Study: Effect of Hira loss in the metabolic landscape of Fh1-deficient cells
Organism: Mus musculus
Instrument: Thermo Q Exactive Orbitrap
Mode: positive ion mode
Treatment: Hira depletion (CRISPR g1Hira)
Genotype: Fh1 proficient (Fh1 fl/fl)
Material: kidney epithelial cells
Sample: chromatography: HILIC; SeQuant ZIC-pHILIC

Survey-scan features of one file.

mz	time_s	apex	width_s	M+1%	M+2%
102.091	638	3.0e5	9	-	-
97.040	638	3.0e5	17	-	-
144.085	638	2.6e5	13	-	-
509.184	638	2.6e5	9	-	-
218.102	638	2.5e5	5	-	-
275.103	638	2.5e5	9	-	-
246.156	639	8.1e5	17	-	-
363.186	639	6.9e5	8	-	-
149.023	639	6.5e5	14	-	-
218.149	639	6.3e5	10	-	-
313.175	639	5.0e5	9	-	-
248.160	639	4.1e5	9	-	-
186.221	639	4.1e5	7	-	-
384.220	639	4.1e5	17	-	-
89.071	639	3.7e5	9	-	-
414.259	639	3.1e5	7	-	-
255.058	639	3.0e5	7	-	-
231.124	639	2.9e5	15	-	-
88.076	640	1.7e6	20	-	-
187.107	640	1.1e6	54	-	-
190.107	640	1.1e6	39	-	-
460.195	640	8.9e5	9	-	-
445.164	640	7.1e5	8	-	-
246.079	640	4.6e5	16	-	-
126.055	640	4.5e5	13	-	-
365.105	640	4.4e5	7	-	-
126.102	640	3.4e5	10	-	-
288.144	640	3.0e5	14	-	-
391.284	640	3.0e5	10	-	-
262.143	640	2.9e5	7	-	-
486.280	640	2.9e5	9	-	-
182.084	640	2.7e5	9	-	-
170.081	640	2.5e5	7	-	-
106.086	640	2.5e5	40	-	-
304.113	641	1.3e6	9	-	-
257.149	641	1.1e6	55	-	-
74.060	641	7.7e5	26	-	-
228.123	641	4.5e5	10	-	-
501.167	641	4.0e5	10	-	-
517.217	641	3.8e5	9	-	-
